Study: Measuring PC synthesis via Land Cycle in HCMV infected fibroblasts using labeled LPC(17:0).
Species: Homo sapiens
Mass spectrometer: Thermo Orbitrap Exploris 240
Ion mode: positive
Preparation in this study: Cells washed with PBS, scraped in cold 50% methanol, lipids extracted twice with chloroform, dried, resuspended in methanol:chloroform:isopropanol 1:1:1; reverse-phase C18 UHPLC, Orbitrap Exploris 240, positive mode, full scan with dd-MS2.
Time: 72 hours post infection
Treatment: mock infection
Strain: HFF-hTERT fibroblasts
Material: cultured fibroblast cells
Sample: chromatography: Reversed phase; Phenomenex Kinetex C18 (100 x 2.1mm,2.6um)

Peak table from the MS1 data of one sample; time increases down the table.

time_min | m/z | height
8.21 | 593.514 | 1.8e5
8.21 | 799.543 | 1.7e5
8.21 | 763.562 | 1.6e5
8.21 | 828.576 | 1.5e5
8.21 | 700.636 | 1.5e5
8.21 | 1347.882 | 1.5e5
8.21 | 542.426 | 1.4e5
8.21 | 654.547 | 1.4e5
8.21 | 448.269 | 1.0e5
8.22 | 656.618 | 2.7e5
8.22 | 650.608 | 1.6e5
8.22 | 638.572 | 9.1e4
8.22 | 299.062 | 9.1e4
8.23 | 766.656 | 6.1e5
8.23 | 774.539 | 5.9e5
8.23 | 604.603 | 2.1e5
8.23 | 824.553 | 1.9e5
8.23 | 850.658 | 1.5e5
8.23 | 915.666 | 1.4e5
8.23 | 274.274 | 1.1e5
8.23 | 613.181 | 1.0e5
8.24 | 652.671 | 8.8e5
8.24 | 802.574 | 6.3e5
8.24 | 885.787 | 6.0e5
8.24 | 877.640 | 3.5e5
8.24 | 771.637 | 2.9e5
8.24 | 634.541 | 2.6e5
8.24 | 624.641 | 2.5e5
8.24 | 842.562 | 2.0e5
8.24 | 733.587 | 1.8e5
8.24 | 638.656 | 1.6e5
8.24 | 400.181 | 1.6e5
8.24 | 847.667 | 1.5e5
8.24 | 700.253 | 1.4e5
8.25 | 537.487 | 3.2e5
8.25 | 635.544 | 1.8e5
8.25 | 550.352 | 1.3e5
8.27 | 876.671 | 2.7e5
8.28 | 630.619 | 4.9e5
8.28 | 624.236 | 4.8e5
8.28 | 825.620 | 4.1e5
8.28 | 848.641 | 4.0e5
8.28 | 863.634 | 3.5e5
8.28 | 625.237 | 3.2e5
8.28 | 822.660 | 3.2e5
8.28 | 897.785 | 3.1e5
8.28 | 894.624 | 2.6e5
8.28 | 914.662 | 2.4e5
8.28 | 858.663 | 2.3e5
8.28 | 786.634 | 2.1e5
8.28 | 869.755 | 1.8e5
8.28 | 731.541 | 1.8e5
8.28 | 823.131 | 1.8e5
8.28 | 853.695 | 1.7e5
8.28 | 854.653 | 1.6e5
8.28 | 955.810 | 1.2e5
8.28 | 460.306 | 1.1e5
8.29 | 203.081 | 5.0e5
8.29 | 1645.341 | 4.9e5
8.29 | 203.086 | 3.1e5
8.29 | 785.652 | 2.4e5
8.29 | 764.640 | 1.8e5
8.29 | 648.629 | 1.8e5
8.29 | 1161.806 | 1.4e5
8.29 | 757.557 | 1.2e5
8.30 | 890.664 | 8.3e5
8.30 | 833.161 | 2.7e5
8.30 | 893.625 | 2.7e5
8.30 | 912.602 | 2.0e5
8.30 | 871.622 | 1.6e5
8.30 | 872.717 | 1.5e5
8.30 | 413.312 | 1.4e5
8.30 | 251.164 | 1.2e5
8.30 | 856.654 | 1.2e5
8.31 | 839.679 | 8.7e5
8.31 | 851.639 | 7.7e5
8.31 | 853.650 | 4.0e5
8.31 | 426.319 | 3.8e5
8.31 | 846.623 | 3.3e5
8.31 | 830.652 | 2.8e5
8.31 | 898.640 | 2.8e5
8.31 | 1627.368 | 2.2e5
8.31 | 825.175 | 1.6e5
8.31 | 868.604 | 1.6e5
8.31 | 849.652 | 1.5e5
8.31 | 870.666 | 1.5e5
8.31 | 874.635 | 1.4e5
8.31 | 503.356 | 1.2e5
8.32 | 778.573 | 5.2e5
8.32 | 598.540 | 5.0e5
8.32 | 869.662 | 2.9e5
8.32 | 563.503 | 2.6e5
8.32 | 867.152 | 2.3e5
8.32 | 934.638 | 2.0e5
8.32 | 792.638 | 1.2e5
8.33 | 1242.007 | 1.9e5
8.33 | 921.648 | 1.8e5
8.33 | 904.158 | 1.7e5
8.33 | 780.552 | 1.1e5
8.34 | 682.634 | 4.7e5
